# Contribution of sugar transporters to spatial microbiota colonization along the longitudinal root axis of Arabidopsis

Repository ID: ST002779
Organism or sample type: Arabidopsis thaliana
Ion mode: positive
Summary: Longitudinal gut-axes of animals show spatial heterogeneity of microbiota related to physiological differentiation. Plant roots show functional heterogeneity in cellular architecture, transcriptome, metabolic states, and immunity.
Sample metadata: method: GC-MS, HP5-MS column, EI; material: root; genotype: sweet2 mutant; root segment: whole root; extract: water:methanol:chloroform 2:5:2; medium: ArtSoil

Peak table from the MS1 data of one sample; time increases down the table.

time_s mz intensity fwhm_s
370 119.0 3.9e3 2
370 140.0 3.8e3 1
370 203.0 2.3e3 1
370 265.0 3.9e3 1
370 145.0 3.0e3 2
371 187.0 3.7e3 1
372 84.0 3.5e3 2
372 71.1 1.4e4 2
372 85.1 9.6e3 2
373 100.0 4.2e3 2
373 101.0 9.5e3 1
373 102.0 9.3e3 1
373 115.0 5.9e3 2
373 61.0 5.1e3 2
373 129.0 7.1e3 2
373 87.0 6.3e3 2
373 203.0 4.3e3 1
373 175.0 3.5e3 1
373 94.0 2.2e3 1
376 174.0 8.1e3 1
377 221.0 3.7e3 1
377 197.0 2.3e3 1
378 251.0 2.7e3 2
378 83.0 2.2e3 2
378 129.0 4.2e3 1
379 117.0 1.2e4 2
379 132.0 6.8e3 2
381 105.0 4.2e3 2
381 120.0 2.2e3 2
382 133.0 9.5e3 2
382 177.1 1.4e4 1
382 205.0 1.2e4 1
382 161.1 5.8e3 1
382 81.0 3.3e3 2
382 66.9 2.8e3 14
382 146.1 3.9e3 3
383 237.0 2.9e3 2
383 207.0 1.2e4 2
383 281.1 4.0e3 2
383 193.0 3.3e3 2
386 173.1 4.2e3 1
387 129.0 3.5e3 2
387 117.0 6.3e3 2
387 83.1 4.7e3 2
387 144.0 3.7e3 2
387 201.1 1.4e4 1
387 160.1 7.1e3 1
387 145.1 6.8e3 2
387 98.1 4.6e3 2
390 154.0 5.6e3 1
390 146.1 5.4e3 7
391 119.9 2.2e3 2
391 170.0 4.7e3 1
391 217.0 6.4e3 1
391 102.0 2.3e3 2
394 173.0 2.9e3 1
394 155.0 2.7e3 1
394 154.0 1.1e4 1
397 143.0 7.3e3 1
397 109.1 5.4e3 1
397 146.1 4.8e3 7
397 66.9 3.7e3 3
397 117.0 1.4e4 1
397 145.0 1.2e4 1
397 159.1 1.2e4 1
397 129.0 9.1e3 1
397 115.0 7.4e3 2
397 160.1 5.7e3 1
397 111.0 5.3e3 1
397 173.0 4.2e3 2
397 144.0 2.6e3 1
397 95.0 2.1e3 2
397 70.1 8.0e3 2
397 89.0 3.4e3 2
397 99.0 2.7e3 2
398 113.1 8.8e3 2
398 71.1 1.9e4 1
398 85.1 1.1e4 2
398 84.1 6.0e3 2
399 136.0 1.3e4 2
400 244.0 1.6e4 1
400 151.0 9.2e3 1
400 152.0 3.8e3 1
400 274.0 2.5e3 2
401 103.0 2.0e4 2
401 100.0 7.5e3 2
401 101.8 3.4e3 2
401 101.2 3.3e3 2
401 190.1 1.3e4 1
401 218.1 6.2e3 1
401 115.1 3.9e3 2
401 191.0 3.8e3 2
401 94.0 3.5e3 2
401 128.0 3.2e3 2
401 84.0 2.6e3 2
401 114.0 2.5e3 1
402 71.1 7.6e3 2
402 85.1 4.5e3 2
402 204.1 2.6e3 1
411 151.0 2.6e3 1
411 209.0 2.2e3 1
412 240.0 1.4e4 1
412 225.0 1.4e4 1
412 155.0 1.3e4 2
412 332.1 8.2e3 1
412 105.0 7.4e3 2
412 221.0 7.0e3 1
412 88.0 6.9e3 2
412 278.1 6.9e3 1
412 205.1 5.7e3 1
412 103.0 9.5e3 2
412 204.1 5.0e3 1
412 176.0 3.9e3 1
412 104.0 2.9e3 2
412 109.0 3.0e3 2
412 126.0 1.7e4 2
412 81.1 1.2e4 1
412 138.1 9.8e3 1
412 95.1 9.8e3 2
412 68.0 5.7e3 2
412 108.0 5.6e3 2
412 93.0 5.4e3 2
412 70.0 5.2e3 2
412 112.0 5.1e3 1
412 71.0 4.9e3 2
412 101.0 4.2e3 2
412 113.0 3.1e3 2
412 65.0 2.6e3 2
413 139.1 1.8e4 1
413 82.1 1.7e4 1
413 96.1 1.5e4 1
413 124.1 1.2e4 1
413 122.1 1.1e4 1
413 67.0 1.1e4 2
413 141.1 9.3e3 1
413 94.1 8.6e3 1
413 123.1 8.0e3 1
413 80.1 7.4e3 2
413 111.1 5.4e3 2
413 121.1 3.6e3 2
413 114.0 3.4e3 2
415 193.0 2.8e3 2
415 325.1 1.1e4 1
415 207.0 7.6e3 2
415 326.1 4.5e3 1
415 191.0 2.9e3 2
415 327.1 2.8e3 1
415 265.0 5.3e3 2
415 248.9 3.4e3 2
416 228.0 6.6e3 1
416 129.0 2.9e3 1
416 87.1 2.1e4 2
416 82.1 1.6e4 1
416 96.1 1.4e4 2
416 81.0 1.1e4 2
416 67.0 1.0e4 2
416 95.1 8.7e3 2
416 138.1 8.2e3 2
416 141.1 7.3e3 2
416 94.0 7.2e3 1
416 93.0 5.3e3 2
416 111.1 5.2e3 2
416 108.1 4.7e3 2
416 101.0 4.0e3 2
416 121.0 3.6e3 1
417 126.1 1.7e4 2
417 139.1 1.7e4 1
417 124.1 1.3e4 1
417 122.1 8.5e3 1
417 80.0 8.5e3 2
417 123.1 7.0e3 1
417 98.1 5.8e3 2
417 112.1 5.4e3 1
417 65.0 2.5e3 2
417 100.0 3.5e3 5
418 115.0 4.2e3 3
418 251.1 9.5e3 2
419 113.0 7.9e3 2
419 143.0 5.1e3 2
419 114.0 4.3e3 2
419 252.0 2.5e3 2
419 142.1 1.9e4 2
419 211.1 1.8e4 2
419 210.0 8.6e3 2
419 68.0 8.0e3 2
419 171.0 7.8e3 2
419 212.1 5.9e3 2
419 109.0 4.6e3 2
419 156.0 4.2e3 1
419 99.0 3.0e3 2
419 195.0 2.7e3 2
419 101.9 2.7e3 3
419 120.0 2.6e3 3
420 220.1 3.7e3 2
420 190.0 3.8e3 2
420 219.0 2.2e3 1
421 173.0 4.8e3 1
421 145.0 4.8e3 1
421 89.0 3.0e3 2
422 125.0 7.7e3 1
422 169.0 5.5e3 1
422 95.0 3.0e3 1
422 225.0 9.1e3 1
422 221.0 5.5e3 1
422 205.0 5.1e3 1
422 162.0 3.5e3 1
422 332.1 2.1e3 1
424 150.0 8.1e3 2
424 136.0 3.5e3 2
424 121.9 2.8e3 1
424 92.0 2.3e3 2
427 158.0 1.0e4 2
427 145.1 9.0e3 2
427 113.0 6.0e3 2
428 116.0 2.0e4 2
428 61.0 1.9e4 2
428 144.0 1.5e4 2
428 71.1 1.5e4 2
428 188.0 1.1e4 1
428 85.1 8.0e3 2
428 99.1 8.0e3 2
428 189.1 6.1e3 2
428 114.0 5.9e3 2
428 151.0 5.5e3 2
428 143.0 4.7e3 2
428 129.0 3.7e3 2
428 137.0 2.2e3 1
429 177.0 5.6e3 2
429 323.0 2.1e3 1
429 81.0 1.1e4 1
429 281.0 2.9e3 2
429 154.0 2.9e3 1
429 111.0 7.4e3 1
429 339.0 2.3e3 1
429 109.0 2.2e3 2
430 84.0 4.2e3 2
430 66.9 2.7e3 9
430 142.0 1.6e4 2
430 113.1 1.1e4 2
430 112.0 3.7e3 2
430 98.0 3.8e3 2
432 71.1 1.9e4 1
432 101.0 8.4e3 1
432 129.0 4.9e3 1
432 116.0 4.2e3 2
432 173.0 3.5e3 1
432 99.0 3.3e3 2
432 160.0 2.1e3 1
433 111.0 4.1e3 2
435 138.0 3.4e3 1
435 137.0 6.6e3 1
436 171.0 2.2e3 2
436 129.0 2.1e3 2
436 146.1 6.1e3 2
436 188.1 5.3e3 2
436 170.1 3.5e3 2
437 152.0 8.3e3 2
437 355.1 7.6e3 1
437 167.0 2.9e3 2
437 267.0 6.4e3 2
437 267.9 2.2e3 1
439 71.1 6.1e3 2
439 85.1 4.4e3 2
440 191.0 2.5e3 2
441 116.0 3.8e3 1
442 115.0 5.2e3 2
442 201.1 2.4e3 1
443 187.1 1.6e4 1
443 117.0 1.1e4 2
443 129.0 2.7e3 3
444 128.1 7.7e3 1
445 355.0 4.4e3 1
445 267.0 4.3e3 1
446 159.0 3.2e3 1
446 115.0 2.7e3 2
446 216.1 1.4e4 1
446 188.1 1.3e4 1
446 114.0 7.6e3 2
446 231.0 2.8e3 1
447 116.0 3.1e3 3
447 146.1 7.0e3 3
447 102.0 3.9e3 2
448 82.5 9.6e3 1
448 178.0 9.5e3 1
448 150.0 4.9e3 2
448 105.0 4.7e3 2
448 129.0 3.6e3 2
448 61.0 2.8e3 3
448 101.0 2.7e3 3
448 122.0 2.7e3 1
448 106.0 2.0e4 1
448 195.1 1.6e4 2
448 117.0 7.2e3 2
448 136.0 4.4e3 2
448 104.0 4.3e3 2
448 179.1 4.0e3 2
448 98.0 2.7e3 2
448 152.0 2.6e3 1
448 242.0 2.3e3 1
448 80.0 3.8e3 5
450 89.0 4.3e3 2
450 189.0 3.5e3 2
451 146.1 6.6e3 1
451 207.0 1.7e4 2
451 265.0 1.6e4 2
451 249.0 9.8e3 2
451 191.0 5.5e3 2
451 250.9 4.0e3 2
451 188.0 3.5e3 2
451 192.9 2.7e3 2
451 205.0 2.5e3 1
451 170.1 2.3e3 2
451 187.1 4.0e3 1
452 355.0 3.2e3 1
453 68.0 3.5e3 2
453 109.0 2.8e3 2
453 113.0 2.5e3 3
453 82.0 2.5e3 2
453 124.1 2.2e3 2
453 97.1 4.6e3 2
453 99.0 2.4e3 2
453 137.0 2.4e3 1
454 163.0 1.7e4 2
454 133.0 1.5e4 2
454 211.0 1.1e4 1
454 256.0 9.8e3 1
454 135.0 7.2e3 2
454 195.0 6.7e3 1
454 98.0 5.4e3 2
454 89.0 3.8e3 2
454 119.0 3.1e3 2
455 166.0 2.7e3 2
456 151.0 3.9e3 2
458 355.0 2.2e3 1
458 266.9 2.1e3 1
458 241.0 2.6e3 2
458 187.0 2.1e3 1
460 355.0 2.4e3 1
460 171.0 2.5e3 2
460 176.0 1.3e4 1
460 103.0 1.1e4 3
460 86.0 7.3e3 2
460 146.1 6.5e3 2
460 104.0 5.5e3 2
460 119.0 5.3e3 2
460 218.1 4.8e3 1
460 117.0 4.7e3 3
460 100.0 4.7e3 2
460 116.0 3.7e3 2
460 101.0 3.5e3 2
460 99.0 3.3e3 2
461 191.1 5.1e3 2
461 253.0 1.1e4 2
461 225.0 4.0e3 2
461 237.0 3.2e3 2
461 227.0 3.0e3 2
463 216.0 4.4e3 1
463 172.0 2.4e3 1
463 188.0 3.8e3 1
464 70.1 1.5e4 2
464 98.1 1.0e4 1
464 99.1 1.0e4 1
464 83.1 5.4e3 1
464 128.0 2.4e3 2
464 170.2 1.1e4 1
464 84.1 1.0e4 2
464 113.1 8.2e3 2
464 112.1 7.0e3 2
464 141.1 3.6e3 1
464 97.1 3.2e3 2
464 146.1 2.8e3 1
467 176.0 2.3e3 2
468 112.0 9.5e3 2
468 181.0 6.5e3 2
469 82.0 2.3e3 2
469 169.0 3.0e3 2
470 139.0 2.7e3 2
471 85.1 4.1e3 2
471 89.0 2.2e3 2
473 71.1 6.6e3 2
473 98.0 2.3e3 2
475 72.1 1.2e4 2
475 118.0 6.1e3 2
475 116.0 5.1e3 2
475 143.0 4.4e3 2
475 86.0 3.2e3 2
475 227.1 2.1e3 2
475 285.1 1.0e4 1
475 91.0 6.1e3 2
475 108.0 4.2e3 2
475 63.0 3.8e3 2
475 88.0 3.3e3 2
475 60.9 2.3e3 3
476 215.1 9.3e3 1
476 132.0 7.4e3 2
476 83.1 4.2e3 2
478 369.1 1.4e4 1
478 207.0 6.4e3 2
478 265.0 4.4e3 1
478 248.9 2.7e3 1
